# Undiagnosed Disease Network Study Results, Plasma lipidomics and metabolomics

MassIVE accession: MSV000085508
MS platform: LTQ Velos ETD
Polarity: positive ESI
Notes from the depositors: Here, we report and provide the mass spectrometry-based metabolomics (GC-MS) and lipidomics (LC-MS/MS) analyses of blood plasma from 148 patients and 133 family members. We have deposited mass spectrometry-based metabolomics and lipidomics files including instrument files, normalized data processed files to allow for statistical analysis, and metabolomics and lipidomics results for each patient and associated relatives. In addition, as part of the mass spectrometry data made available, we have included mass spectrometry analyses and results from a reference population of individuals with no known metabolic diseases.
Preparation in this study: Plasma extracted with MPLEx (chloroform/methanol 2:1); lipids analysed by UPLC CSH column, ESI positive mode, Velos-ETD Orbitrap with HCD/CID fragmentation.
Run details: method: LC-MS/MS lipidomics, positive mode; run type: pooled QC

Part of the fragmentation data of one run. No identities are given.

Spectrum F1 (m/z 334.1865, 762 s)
# Ion m/z	RelativeIntensity
99.1074	18
101.1071	27
109.1471	21
113.0682	17
115.1359	17
123.1441	15
125.0831	9
127.0961	7
131.1402	12
139.1190	11
141.0649	11
145.0844	6
149.1372	23
155.0956	9
157.1472	23
167.1635	18
169.0924	25
171.1538	29
203.1357	6
204.1835	11
215.1445	13
229.2724	7
257.2316	6
267.1910	7
271.1481	8
274.1949	15
276.2603	7
278.2486	6
288.1449	9
289.0907	6
298.2173	12
299.1795	17
306.2932	7
316.2140	72
317.1998	100
325.1710	8

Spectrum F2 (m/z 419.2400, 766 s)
# Ion m/z	RelativeIntensity
123.0951	4
127.1327	20
149.0209	4
169.0297	3
181.0750	3
191.1449	4
195.1313	4
205.1913	3
213.1504	3
231.1169	5
261.2847	3
265.0470	3
271.1382	5
275.0763	19
281.2286	4
289.3172	3
293.2134	17
305.1347	6
307.0997	6
319.2112	4
331.3024	12
335.1882	4
337.1983	8
342.1856	5
345.2548	4
357.3066	4
359.2871	13
361.1339	9
362.1487	7
363.1612	27
375.2555	4
383.3492	7
384.2200	9
401.2573	100
402.1413	19

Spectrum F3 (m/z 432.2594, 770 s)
# Ion m/z	RelativeIntensity
109.0775	3
113.0332	4
141.1665	5
179.1028	4
205.2363	3
213.0938	4
233.1778	3
249.2078	3
269.0709	4
275.1915	7
276.9108	3
279.2876	4
283.2194	4
289.1360	8
301.2670	4
303.1976	5
307.2169	3
319.2220	5
321.0346	13
322.9708	8
333.2325	4
335.3294	3
345.1652	11
359.1892	4
373.2320	15
375.3369	15
377.2416	34
387.3290	6
388.9869	8
391.4029	5
397.3637	11
398.2907	6
415.2706	100
416.2341	82
416.9762	5
424.8985	8

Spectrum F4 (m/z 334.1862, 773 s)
# Ion m/z	RelativeIntensity
97.0992	23
99.1356	10
101.1040	20
111.1184	5
115.1370	19
125.1378	5
131.1579	9
135.1538	4
139.1053	4
141.1823	15
143.1223	7
149.1435	18
155.1299	4
157.0948	10
169.1891	15
171.1072	21
181.2202	8
187.1647	9
199.1496	4
203.1988	4
204.1306	4
212.2128	4
215.1055	11
229.1794	5
255.1795	4
257.1808	7
260.1965	5
271.2722	4
283.1278	4
289.1526	4
298.3014	7
299.2466	10
306.3501	5
316.2948	65
317.1985	100
325.1482	6

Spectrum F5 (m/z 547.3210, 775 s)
# Ion m/z	RelativeIntensity
220.9506	4
255.0943	6
265.1906	5
267.1819	4
285.1974	5
303.1628	9
309.2844	4
313.1681	4
331.0127	8
343.2079	4
363.2766	4
405.3449	5
415.2130	7
417.1300	25
431.2971	7
435.2021	5
443.4096	4
447.2468	4
453.2764	8
459.2479	10
470.3336	6
471.3883	6
473.2335	6
485.4007	9
487.2156	27
489.2738	15
501.3972	6
503.0904	12
511.4081	10
512.3549	15
513.2134	7
515.2695	8
528.4780	26
529.4376	100
530.2972	62
538.5109	12

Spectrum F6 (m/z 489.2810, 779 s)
# Ion m/z	RelativeIntensity
229.1452	3
289.0472	3
297.2094	4
305.2332	3
317.2187	13
328.3936	3
335.1593	4
343.1227	4
357.0645	5
359.3080	9
363.3344	4
375.3770	4
377.0830	21
385.2237	6
389.1467	3
391.3922	4
401.2299	11
415.2936	6
427.2626	4
429.2473	9
431.2008	16
433.2546	29
443.2216	8
445.2979	6
453.2418	21
454.3295	8
457.3977	3
461.3597	6
471.2643	100
472.2250	35
480.8022	43

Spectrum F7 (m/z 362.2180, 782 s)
# Ion m/z	RelativeIntensity
99.0109	16
101.0655	6
111.0714	8
113.0889	14
115.1425	11
123.1203	10
141.1309	3
157.1011	13
181.1007	4
215.1657	3
232.1300	4
243.2430	7
260.0838	4
299.2171	4
301.2385	4
302.3022	9
303.2697	4
326.2531	6
327.2568	11
334.4070	3
344.3815	36
345.1736	100

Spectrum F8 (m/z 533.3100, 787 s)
# Ion m/z	RelativeIntensity
137.1362	4
251.3010	5
255.1717	5
279.0994	4
307.2772	5
329.1952	8
343.1030	6
347.1535	4
359.0645	4
363.2419	4
391.3954	5
403.2953	17
415.6589	5
417.3542	5
419.3677	7
431.3189	4
433.3100	5
443.3660	4
445.3937	8
456.3874	4
457.3044	4
459.3212	9
471.3896	5
473.2229	33
474.0589	5
475.2492	21
487.2590	8
489.4346	6
492.9438	4
497.4282	18
498.3618	10
515.3325	100
516.2917	40
521.9255	7
524.8571	43
527.4754	4

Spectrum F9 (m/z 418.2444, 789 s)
# Ion m/z	RelativeIntensity
95.0858	6
111.1156	6
123.0801	3
149.0235	52
167.0334	5
201.8230	3
321.6648	3
360.8393	100
376.9698	3
401.3014	4

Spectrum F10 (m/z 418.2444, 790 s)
# Ion m/z	RelativeIntensity
85.0840	33
123.0507	6
127.0879	84
149.1485	5
167.1279	3
168.9596	6
205.1339	3
213.1013	4
215.1646	3
261.1217	11
273.2486	4
275.0919	100
277.3453	5
279.2494	7
289.1487	6
293.1535	58
299.2029	4
305.1162	3
307.2935	7
317.2550	4
319.3134	8
321.1520	4
331.2259	8
341.9575	3
345.2670	4
359.2530	10
361.0225	12
361.9378	3
363.1843	20
373.3181	8
375.3649	9
383.3017	17
384.2126	6
391.2372	3
401.2409	96
402.1935	27

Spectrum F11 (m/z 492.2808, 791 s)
# Ion m/z	RelativeIntensity
111.0925	13
113.0755	18
123.0979	21
124.9447	9
131.1674	7
139.1363	12
153.0719	8
155.1322	7
157.0426	16
169.0221	8
171.1120	7
231.1346	6
232.2466	7
248.1493	11
270.2439	6
319.2683	8
320.2057	6
345.2113	10
362.2066	44
404.3523	9
415.0253	7
417.1401	12
429.4016	7
431.2602	10
432.3066	37
434.2434	8
439.3164	8
441.3166	10
446.4787	7
447.5334	9
455.8655	8
457.3637	35
473.4638	50
474.3202	100
475.2019	100
483.9102	16

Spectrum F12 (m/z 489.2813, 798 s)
# Ion m/z	RelativeIntensity
223.1083	3
253.2081	4
266.9478	5
269.2239	3
271.2145	4
283.1659	3
285.1696	3
289.1348	5
316.1643	4
317.1198	17
319.2419	3
328.2030	4
329.3165	4
331.2044	3
333.1540	4
337.3201	4
345.3808	5
357.1684	5
359.2304	19
375.2264	4
377.0796	26
401.2421	14
403.0909	3
415.3367	6
429.1912	17
431.2172	8
433.3370	6
443.2980	9
445.3376	9
453.2857	8
454.2806	9
457.3556	4
461.4144	5
471.2945	100
472.3536	38
480.7611	54

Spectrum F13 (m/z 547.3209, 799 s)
# Ion m/z	RelativeIntensity
123.0782	5
265.0996	5
303.2035	4
305.2572	5
309.1833	5
319.2468	4
333.2466	4
339.1833	5
343.1825	9
355.0810	4
361.1693	6
377.2175	4
403.2221	6
405.3507	4
417.2323	22
447.3241	7
453.2505	5
457.2594	4
459.0934	11
471.3576	6
473.3231	6
475.2749	5
485.4343	6
487.2056	21
489.3277	17
501.4339	5
503.4130	10
510.6727	6
511.4583	8
512.3414	10
528.5671	16
529.4377	100
530.3222	50
531.6733	6
536.2012	4
539.0350	4

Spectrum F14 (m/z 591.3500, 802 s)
# Ion m/z	RelativeIntensity
255.1732	5
309.3160	6
329.1894	9
333.3043	6
345.1911	5
347.3127	6
365.1078	5
377.2005	7
385.2236	5
387.2453	6
401.2899	5
403.2602	5
405.2879	7
419.4470	6
421.1949	6
433.2488	5
459.3334	6
461.3257	27
477.3578	6
487.3357	7
491.2449	11
503.2927	16
515.3482	7
517.2764	7
527.4302	6
528.5913	5
531.2112	32
532.6045	5
533.4293	26
545.5579	8
547.3291	7
555.4775	14
556.4059	13
573.3586	100
574.4037	47
582.6977	6

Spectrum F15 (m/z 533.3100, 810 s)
# Ion m/z	RelativeIntensity
123.1490	6
239.1964	7
254.9993	6
263.1696	7
289.1611	5
327.1589	6
333.1807	5
345.1039	5
347.2299	8
361.2692	7
401.2030	5
403.1355	28
411.3190	5
419.2845	10
421.1558	5
429.2487	5
433.4054	6
435.2655	5
439.2439	6
445.2802	11
456.3328	5
457.3047	6
459.3680	6
471.4548	6
473.3290	31
475.0800	30
487.3531	7
489.2496	8
497.3172	18
498.3553	13
514.8364	41
515.4551	100
516.3490	32
524.2049	6
525.0156	64
527.4176	6

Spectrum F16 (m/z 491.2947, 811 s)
# Ion m/z	RelativeIntensity
111.1389	10
113.1065	20
123.0213	19
133.1405	11
137.1414	9
139.0540	9
141.0872	8
155.0331	9
157.0931	17
181.1612	11
215.1449	9
239.0913	25
243.1789	8
270.2293	47
285.2315	7
319.2313	8
341.2887	12
345.1349	7
362.2072	43
385.4540	9
403.0774	12
404.2351	9
418.2339	8
425.3282	10
432.1569	55
433.3687	8
434.3191	12
446.3818	10
448.3947	8
456.2585	18
457.2617	39
473.4759	45
474.3989	100
475.2596	98
483.3182	11
483.9414	13

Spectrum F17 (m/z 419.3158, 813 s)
# Ion m/z	RelativeIntensity
85.1149	22
113.1286	6
127.0962	65
141.1866	6
148.9632	6
261.1853	6
275.0703	100
289.1386	8
293.1781	27
307.1767	4
331.2321	4
359.2830	5
361.1129	4
363.1633	7
383.3141	3
401.2899	30
402.3242	12

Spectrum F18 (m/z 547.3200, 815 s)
# Ion m/z	RelativeIntensity
211.1302	4
227.0641	4
239.1470	4
267.2883	5
279.0012	4
303.1904	4
309.3268	4
317.2449	4
341.2303	5
375.2203	5
415.2574	5
417.3047	23
419.3807	6
431.2373	6
433.2631	8
435.2618	5
443.3936	6
453.2318	4
459.2500	16
470.1741	4
471.3648	5
473.3007	6
485.3767	6
486.5519	5
487.3124	17
489.2221	29
501.3148	6
503.3643	5
511.3171	7
512.3549	12
517.2812	6
519.5709	4
528.5272	22
529.4446	100
530.3596	50
539.0881	9

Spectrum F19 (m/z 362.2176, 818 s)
# Ion m/z	RelativeIntensity
93.1010	3
99.0834	15
111.1263	7
113.0537	11
115.1415	7
133.1032	3
157.0371	12
181.1965	5
191.1738	3
215.2278	4
285.1109	3
302.1814	5
326.9096	7
344.1364	25
345.1485	100
362.2131	63

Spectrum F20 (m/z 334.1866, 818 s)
# Ion m/z	RelativeIntensity
97.0447	27
99.0693	9
111.0981	8
113.0812	21
125.0900	17
127.1629	4
136.9922	3
139.1790	9
140.1792	4
141.1429	12
147.1897	3
155.0272	5
157.0930	23
163.1576	3
165.1715	3
167.1190	16
169.1046	14
171.1791	21
187.0743	13
195.0987	4
203.2470	4
204.1859	10
211.1866	3
215.2144	12
220.1337	3
229.1480	8
243.3043	9
246.2188	9
257.0386	6
271.1068	3
274.1576	7
288.2079	8
289.2722	5
299.2224	16
316.2483	72
317.1449	100

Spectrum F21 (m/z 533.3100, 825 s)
# Ion m/z	RelativeIntensity
123.1279	6
227.1511	5
255.0964	5
311.1776	5
333.2909	6
343.2674	6
349.3039	5
361.3280	8
363.2373	6
391.3900	5
401.1804	6
403.2387	21
415.2294	9
415.9389	7
417.3399	6
421.3257	6
431.1748	6
433.3869	6
445.3461	21
457.1362	8
459.3611	13
471.3203	5
473.1941	35
473.9227	11
475.2687	26
487.3459	6
489.2668	5
491.3351	5
497.4346	18
498.3516	15
501.3840	6
514.7703	19
515.4182	100
516.3338	39
521.9077	9
524.8713	59

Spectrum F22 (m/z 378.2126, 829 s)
# Ion m/z	RelativeIntensity
83.1201	7
95.1194	14
99.0815	47
101.0374	28
109.1150	7
111.1184	24
113.0588	35
115.1097	39
123.1350	21
125.0627	6
131.1147	7
137.1805	10
141.0037	22
142.0803	10
155.1201	6
157.0421	42
159.1704	10
191.2279	6
195.1517	6
248.1811	31
257.1858	6
290.2656	8
301.1988	10
311.1569	8
315.1447	8
318.1698	10
320.3450	10
327.2839	10
332.3558	7
333.2446	6
334.2258	9
342.2142	12
343.1433	18
359.3110	7
360.3582	100
361.2831	74

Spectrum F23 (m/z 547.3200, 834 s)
# Ion m/z	RelativeIntensity
211.0972	4
300.2494	4
307.2234	4
309.2464	4
329.2628	4
343.2213	4
357.2517	3
359.0596	9
361.1710	4
399.2638	5
415.4070	7
416.4084	4
417.2734	23
419.1995	4
431.3723	4
433.0641	5
443.3287	5
447.3676	4
459.3665	11
471.1984	7
473.4475	8
475.1945	4
485.3949	5
487.2571	25
488.7249	5
489.4669	13
491.3180	4
501.3360	8
503.2908	8
511.5299	10
512.3878	11
515.3848	5
528.4984	10
529.4656	100
530.4592	45
538.5994	8

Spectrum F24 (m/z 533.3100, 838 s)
# Ion m/z	RelativeIntensity
123.1071	5
255.2076	7
311.2711	4
327.2660	6
343.2044	8
363.2739	5
371.1674	4
385.2948	5
387.3427	6
403.2373	21
405.2306	5
415.1956	4
417.2855	5
419.3252	6
431.4680	5
433.2481	11
439.3925	4
445.3233	15
456.2672	5
457.3721	8
459.3018	9
471.3997	5
473.2133	23
474.0561	6
475.1875	22
477.3771	5
487.4478	6
489.2422	8
497.4572	10
498.2837	9
498.9952	4
503.1673	5
515.3213	100
516.2839	34
521.8333	4
524.7997	60

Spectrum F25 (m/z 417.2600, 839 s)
# Ion m/z	RelativeIntensity
123.0646	8
155.1646	5
193.2163	4
197.1298	5
205.1330	4
211.2168	5
213.0855	4
225.1461	3
241.0412	3
255.2382	4
271.3191	6
273.1717	3
284.3017	3
287.3220	6
289.1888	3
297.2955	7
311.2693	3
319.3433	4
329.3135	19
335.3582	4
341.3402	3
343.3226	5
353.2334	4
355.2542	4
357.3066	14
358.1635	4
359.1833	9
361.3030	6
371.3296	12
373.3723	5
381.3438	10
382.2087	6
398.4501	9
399.3258	100
400.2312	46
409.2548	4

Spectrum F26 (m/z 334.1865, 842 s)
# Ion m/z	RelativeIntensity
95.1173	4
97.0745	22
99.0535	13
101.0981	15
111.1148	6
113.1397	18
115.1535	15
125.0527	7
137.0993	4
141.0946	3
149.1534	15
155.1802	4
157.2046	15
164.1650	4
165.1943	4
169.1319	20
171.2104	28
180.2082	4
187.1624	6
203.2449	3
215.0723	13
222.0678	5
225.2299	4
228.8922	5
243.2204	4
256.7723	3
259.2209	4
265.2032	4
267.2879	7
271.2209	4
274.1521	7
281.3009	3
288.1298	5
299.2824	10
316.2431	39
317.1351	100

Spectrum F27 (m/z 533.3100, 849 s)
# Ion m/z	RelativeIntensity
255.1921	6
319.3012	5
327.1397	6
339.3126	12
343.2302	9
345.1786	6
347.2009	5
401.4471	6
403.2866	21
415.6701	13
417.3704	5
419.3443	8
421.2115	5
433.3358	10
445.3689	21
456.4039	6
457.3587	10
459.4136	11
471.4392	9
473.2826	38
474.0317	19
475.1539	39
487.3888	11
488.9417	6
489.5453	8
491.3675	5
492.8747	6
497.4994	19
498.3932	9
501.3531	6
505.4687	5
514.4922	7
515.4218	100
516.3417	45
522.0427	10
524.9179	68

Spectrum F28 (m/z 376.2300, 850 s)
# Ion m/z	RelativeIntensity
95.1328	4
97.0398	11
99.0261	35
101.1169	8
109.0609	5
111.0765	4
112.9940	8
115.1210	7
123.1459	5
125.0503	3
127.0483	4
139.0837	5
141.1086	4
157.0387	43
169.1543	7
299.1724	4
301.1187	4
305.1774	3
316.1421	12
319.2265	5
325.2574	4
331.1914	4
340.3618	4
341.1335	30
348.3246	4
358.3456	26
359.1915	100

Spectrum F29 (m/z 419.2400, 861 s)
# Ion m/z	RelativeIntensity
111.0523	3
113.1339	9
123.1395	3
127.0872	59
149.0281	27
195.1725	4
205.1678	3
261.0903	8
263.3286	3
265.1868	4
275.0854	100
279.2344	5
289.1924	9
293.2945	18
305.2376	7
307.2257	10
314.9729	4
317.3841	3
319.3087	6
330.8559	3
345.1557	4
355.8842	3
357.2834	4
359.0997	18
361.3152	15
363.2136	18
365.2391	5
373.3317	5
375.4438	4
377.2289	5
383.4106	10
384.3078	5
401.2748	86
402.1943	32
410.8156	4

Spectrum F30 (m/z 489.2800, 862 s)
# Ion m/z	RelativeIntensity
123.1268	5
269.1511	6
271.2417	4
285.0852	7
299.2191	6
317.1133	18
327.2587	38
328.2643	53
329.2718	5
333.2644	5
335.2809	7
343.3359	5
357.2045	7
359.2562	13
361.2565	4
373.3773	5
376.4401	6
377.1556	27
387.3243	5
389.2971	5
401.0750	15
412.3484	5
413.3415	4
415.2787	6
427.4149	6
429.3609	23
431.3649	17
443.3436	9
445.3070	11
453.2385	13
454.2340	18
470.4793	13
471.3565	100
472.2398	50
478.0145	6
480.8655	75

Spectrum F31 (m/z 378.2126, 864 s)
# Ion m/z	RelativeIntensity
85.0380	5
95.0923	15
97.1075	42
99.0062	37
101.0605	25
111.0907	22
113.1140	40
115.0482	56
121.1578	10
123.0846	25
125.1430	5
135.0474	5
137.1609	13
139.1233	6
141.1115	42
142.1032	9
155.1166	8
157.1164	27
191.0615	6
197.1669	5
227.1524	5
248.2546	25
263.2133	4
279.2193	6
290.3034	15
301.2743	8
316.0573	9
318.2953	26
320.2814	4
321.2457	5
332.2929	6
333.2830	4
342.3369	9
343.2271	21
360.2865	100
361.2998	67

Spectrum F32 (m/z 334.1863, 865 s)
# Ion m/z	RelativeIntensity
99.0948	20
101.1173	42
109.0962	29
111.0818	6
113.0786	21
115.0706	18
123.1339	13
125.0944	5
127.0534	5
131.0889	4
139.0516	8
141.1844	5
149.0869	18
157.0779	16
165.0578	5
167.1112	13
169.0772	15
171.1400	26
173.0575	4
204.2053	21
215.2093	5
222.2537	4
229.2058	4
234.1541	5
267.2341	5
269.2584	4
271.0240	7
274.1017	8
275.9031	9
288.2576	7
289.1535	5
298.1381	6
299.1833	25
305.9134	8
316.2386	100
317.2440	96

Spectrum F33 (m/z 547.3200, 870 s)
# Ion m/z	RelativeIntensity
123.1511	4
252.9414	4
255.1723	5
262.2507	14
264.2474	5
277.2073	4
305.2137	7
357.2731	5
359.1459	5
389.2882	4
391.2894	4
415.1532	9
417.2319	25
431.3110	5
433.3287	5
445.4413	6
447.2089	6
453.1491	4
459.2086	17
470.2864	4
471.3280	4
473.2392	5
485.4966	8
487.2386	34
489.2824	15
501.4265	6
503.2560	9
505.5272	4
511.3618	9
512.2852	13
516.6900	4
528.5626	39
529.4645	100
530.4091	58
538.3731	8
539.2515	4

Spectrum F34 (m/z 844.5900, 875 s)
# Ion m/z	RelativeIntensity
264.3157	39
311.2360	13
365.0933	13
381.3066	15
404.2966	16
411.2795	12
443.2680	13
502.5107	39
504.3386	13
520.5232	40
531.1907	13
554.4698	14
572.6360	14
582.0429	13
584.4703	16
611.2275	57
612.3229	32
653.3567	16
672.0812	11
700.9673	13
714.5625	31
723.4236	31
724.4454	45
731.3820	15
766.6973	19
770.5139	12
783.6799	27
784.4685	34
785.5571	20
786.5911	33
787.4331	17
809.5120	14
814.5940	13
817.9662	15
826.1620	19
826.9857	100

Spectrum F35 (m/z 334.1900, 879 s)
# Ion m/z	RelativeIntensity
79.0441	3
97.1215	21
99.1346	17
101.0840	25
109.1281	12
111.1498	13
113.1281	15
115.1290	44
123.1611	8
127.1001	4
131.1711	6
149.1499	7
157.0923	18
167.0794	8
169.1357	23
171.0732	39
179.1528	3
181.0930	5
203.2119	4
204.1288	7
209.1812	5
215.2560	24
229.0580	4
239.2989	3
257.2069	4
271.1564	6
274.2040	10
276.0186	7
291.2966	5
297.7475	3
299.1219	12
306.2254	5
316.3320	52
317.1830	100

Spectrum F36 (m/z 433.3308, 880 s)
# Ion m/z	RelativeIntensity
99.1382	23
127.1532	73
141.1292	86
149.0909	9
275.0677	100
289.0919	100
293.1259	28
307.2185	24
321.0411	8
323.0294	4
375.1890	7
387.2873	4
397.4395	5
398.3831	8
415.2908	44
416.3770	36
433.3246	80

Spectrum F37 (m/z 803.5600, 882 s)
# Ion m/z	RelativeIntensity
184.0734	30
185.0771	4
219.1745	100
220.1779	79
221.1813	14

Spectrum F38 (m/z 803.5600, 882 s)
# Ion m/z	RelativeIntensity
203.1776	7
219.1745	100
220.1653	77
221.1508	18
561.2767	4
673.3936	5
729.4781	6
730.5308	12
784.7695	9
785.8256	32
786.5867	67

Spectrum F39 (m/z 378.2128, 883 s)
# Ion m/z	RelativeIntensity
95.1251	7
97.0931	22
98.9773	28
101.0672	13
109.1150	4
111.0726	20
113.0876	22
115.0943	26
125.1646	6
135.1222	4
137.1017	7
141.0865	16
141.9074	3
151.0724	6
155.1299	9
157.0733	14
158.9480	8
169.1920	4
171.1946	6
191.1552	4
193.0427	4
195.1854	6
207.9471	3
231.1210	7
232.2287	4
248.1484	18
301.1824	5
318.2944	8
334.2113	4
336.2597	5
342.2709	9
343.2481	7
359.2993	8
360.2384	50
361.1831	47
378.2099	100

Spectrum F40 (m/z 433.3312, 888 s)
# Ion m/z	RelativeIntensity
85.1175	41
127.1287	70
141.1373	77
149.0045	13
274.0211	4
275.1493	88
287.6998	3
289.1469	100
293.2115	19
303.3251	3
305.2081	3
307.2346	19
321.0149	4
373.0370	8
397.3690	5
398.3220	4
415.2607	31
416.3544	33
433.3282	61
